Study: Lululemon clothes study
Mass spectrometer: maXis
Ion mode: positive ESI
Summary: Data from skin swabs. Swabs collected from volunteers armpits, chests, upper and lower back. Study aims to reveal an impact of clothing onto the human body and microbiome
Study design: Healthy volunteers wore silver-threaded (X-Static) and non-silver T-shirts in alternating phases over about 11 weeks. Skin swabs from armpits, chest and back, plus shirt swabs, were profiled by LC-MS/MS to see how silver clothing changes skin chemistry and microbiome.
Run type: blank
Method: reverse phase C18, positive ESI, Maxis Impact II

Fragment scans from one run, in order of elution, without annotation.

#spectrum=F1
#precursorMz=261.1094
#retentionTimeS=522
mz	Relative intensity
145.100	12
165.089	13
203.006	7
207.130	15
225.140	13
243.087	18
261.108	100

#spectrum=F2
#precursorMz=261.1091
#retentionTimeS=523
mz	Relative intensity
149.093	16
187.101	18
191.104	16
203.063	13
227.123	20
261.109	100

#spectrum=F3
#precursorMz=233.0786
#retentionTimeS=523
mz	Relative intensity
175.091	19
185.888	24
228.985	14
233.079	100

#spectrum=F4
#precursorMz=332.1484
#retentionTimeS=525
mz	Relative intensity
149.035	28
149.061	100
150.065	14
162.912	20
169.085	27
189.108	16
274.064	14
284.813	17
299.200	23

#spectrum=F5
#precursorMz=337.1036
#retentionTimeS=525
mz	Relative intensity
124.091	4
132.101	4
135.091	4
140.035	6
171.027	4
175.114	3
195.139	3
211.260	1
241.216	4
260.150	3
275.165	3
300.092	4
321.230	4
321.262	4
335.176	10
337.104	100

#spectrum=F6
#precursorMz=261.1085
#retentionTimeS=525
mz	Relative intensity
165.125	13
167.107	14
202.105	11
227.183	16
231.093	11
261.111	100

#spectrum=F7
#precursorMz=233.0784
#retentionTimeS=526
mz	Relative intensity
133.062	12
150.103	16
189.999	13
193.845	5
233.078	100

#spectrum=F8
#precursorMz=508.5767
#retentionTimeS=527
mz	Relative intensity
101.058	12
122.103	8
147.117	12
175.072	10
191.168	18
193.125	9
211.130	21
227.184	12
265.140	9
267.151	14
277.148	13
281.134	10
290.147	14
295.303	7
297.236	9
308.321	17
442.152	14
473.358	13
505.306	8
506.390	10
506.564	7
508.581	100

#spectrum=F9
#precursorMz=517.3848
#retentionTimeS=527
mz	Relative intensity
95.087	18
99.046	31
135.121	21
173.154	15
177.120	25
195.137	24
212.136	23
213.145	18
231.099	13
233.114	100
234.102	27
234.124	17
235.128	22
237.133	19
247.095	25
258.195	18
262.120	26
265.144	19
471.013	26
515.311	19
515.379	13
517.386	98

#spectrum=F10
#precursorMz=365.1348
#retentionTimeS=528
mz	Relative intensity
135.082	13
233.099	7
243.092	8
251.042	5
255.126	6
282.010	5
307.151	3
308.164	6
345.176	5
347.318	7
349.187	4
359.828	6
363.168	5
363.225	3
365.137	100

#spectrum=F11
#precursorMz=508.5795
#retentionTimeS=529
mz	Relative intensity
99.044	9
167.102	10
193.125	12
209.116	12
211.138	11
265.115	16
267.150	12
270.325	10
283.148	11
361.106	9
408.320	13
417.299	14
426.782	14
473.333	13
491.815	13
493.420	9
494.185	9
505.385	23
506.389	17
506.502	10
506.596	9
508.581	100

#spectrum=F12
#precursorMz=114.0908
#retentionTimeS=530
mz	Relative intensity
114.074	31
114.092	100
